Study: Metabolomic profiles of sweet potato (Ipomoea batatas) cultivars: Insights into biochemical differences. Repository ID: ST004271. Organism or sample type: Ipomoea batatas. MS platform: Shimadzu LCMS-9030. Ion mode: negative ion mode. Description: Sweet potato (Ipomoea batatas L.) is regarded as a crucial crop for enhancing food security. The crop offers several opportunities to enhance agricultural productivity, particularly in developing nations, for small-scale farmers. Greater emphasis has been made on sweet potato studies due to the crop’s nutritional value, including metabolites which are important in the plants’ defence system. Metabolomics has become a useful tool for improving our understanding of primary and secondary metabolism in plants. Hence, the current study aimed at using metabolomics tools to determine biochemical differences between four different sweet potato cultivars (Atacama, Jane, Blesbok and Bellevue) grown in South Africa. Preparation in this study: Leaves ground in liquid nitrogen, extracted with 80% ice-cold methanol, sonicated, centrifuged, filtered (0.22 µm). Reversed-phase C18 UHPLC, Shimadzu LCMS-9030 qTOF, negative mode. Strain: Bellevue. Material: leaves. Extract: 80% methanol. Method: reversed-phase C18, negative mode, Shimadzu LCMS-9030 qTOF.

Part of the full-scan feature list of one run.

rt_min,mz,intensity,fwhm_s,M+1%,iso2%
8.02,489.2786,1.1e3,6,-,-
8.03,898.5223,2.2e3,7,-,-
8.03,445.3767,1.4e3,1,-,-
8.03,447.0433,1.1e3,3,-,-
8.03,445.5101,9.6e2,1,-,-
8.03,448.1452,2.7e3,6,-,-
8.03,381.2324,2.2e3,6,-,-
8.03,445.3313,2.1e3,2,-,-
8.03,436.2561,1.7e3,8,-,-
8.03,422.3367,1.5e3,3,-,-
8.03,896.6570,1.4e3,2,-,-
8.03,608.0957,1.1e3,12,-,-
8.03,450.5179,9.5e2,2,-,-
8.03,872.5070,9.4e2,16,-,-
8.03,449.7440,1.9e3,5,-,-
8.03,421.6681,1.9e3,3,-,-
8.03,449.3948,1.6e3,5,-,-
8.03,569.1538,1.3e3,13,-,-
8.03,610.0928,1.1e3,9,-,-
8.03,551.1798,9.2e2,4,-,-
8.04,445.5820,1.2e3,5,-,-
8.04,144.9232,9.0e2,7,-,-
8.04,532.2291,8.8e2,12,-,-
8.04,572.1179,1.2e3,11,40,79
8.04,445.4183,1.1e3,2,-,-
8.04,136.8916,9.1e2,14,-,-
8.05,447.4780,3.4e3,6,-,-
8.05,567.1547,3.4e3,14,-,-
8.05,421.4781,1.2e3,2,73,-
8.05,446.0630,9.4e2,2,-,-
8.05,589.1826,9.4e2,11,-,-
8.05,421.8341,1.1e3,7,-,-
8.05,787.4618,9.8e2,5,-,-
8.05,568.1506,3.7e3,14,-,-
8.05,421.6255,1.6e3,1,56,-
8.05,134.8944,1.6e3,18,-,-
8.05,421.7574,1.2e3,1,-,-
8.05,445.3215,1.0e3,2,-,-
8.05,896.7033,9.4e2,4,-,-
8.06,421.5598,9.9e2,7,-,-
8.06,449.7584,1.0e3,1,-,-
8.07,895.6823,2.1e3,1,-,-
8.07,445.6488,1.4e3,2,-,-
8.07,421.4621,1.4e3,3,-,-
8.07,576.1803,1.1e3,15,-,-
8.07,963.3826,1.0e3,12,-,-
8.07,448.9392,1.9e3,2,-,-
8.07,531.1779,1.7e3,10,-,-
8.07,421.6613,9.1e2,2,-,-
8.07,445.4638,1.5e3,2,-,-
8.07,422.3270,1.2e3,3,107,-
8.07,869.6658,9.8e2,5,-,-
8.07,339.2959,9.4e2,1,-,-
8.08,489.2553,1.2e3,4,-,-
8.08,422.1805,1.0e3,2,-,-
8.08,445.7334,1.1e3,3,-,-
8.08,461.2684,3.1e3,9,-,-
8.09,280.1691,3.2e3,2,-,-
8.09,479.2253,3.0e3,6,44,55
8.09,421.8522,1.6e3,3,-,-
8.10,450.5200,1.4e3,1,-,-
8.10,445.1020,9.6e2,3,-,-
8.10,422.3632,2.8e3,3,-,-
8.10,421.8979,1.2e3,2,-,-
8.10,540.1370,3.1e3,13,-,-
8.10,422.6086,1.2e3,10,-,-
8.10,447.1040,9.6e2,3,-,-
8.11,462.2720,1.0e3,7,-,-
8.11,421.8278,1.9e3,3,-,-
8.11,421.7811,1.7e3,4,-,-
8.11,422.0139,9.9e2,5,-,-
8.11,844.4850,2.7e3,9,35,-
8.11,303.2004,2.6e3,9,25,-
8.11,542.1350,1.5e3,8,-,-
8.12,422.7057,1.2e3,7,-,-
8.12,422.7327,1.1e3,9,-,-
8.12,421.6095,1.4e3,2,-,-
8.12,541.1395,1.3e3,9,-,-
8.12,422.6809,1.1e3,17,34,-
8.12,422.8958,8.7e2,3,-,-
8.13,447.7769,2.9e3,6,-,-
8.13,422.4867,1.4e3,9,-,-
8.13,479.3009,1.2e3,2,-,-
8.13,422.7611,1.0e3,14,-,-
8.14,447.6212,2.2e3,3,-,-
8.14,280.1722,2.0e3,3,-,-
8.14,504.1599,1.5e3,8,-,-
8.14,515.1213,1.4e3,21,-,-
8.14,447.4789,1.4e3,3,-,-
8.14,421.7024,1.3e3,1,-,-
8.15,448.0694,1.6e3,5,-,-
8.15,422.5629,1.4e3,13,-,-
8.15,519.1680,1.3e3,10,-,-
8.15,421.9366,1.1e3,1,-,-
8.15,421.4574,1.0e3,2,-,-
8.15,421.6237,1.7e3,1,-,-
8.16,448.3670,3.8e3,4,-,-
8.16,421.5380,1.1e3,5,-,-
8.16,422.5112,1.0e3,13,-,-
8.16,447.4661,1.4e3,6,-,-
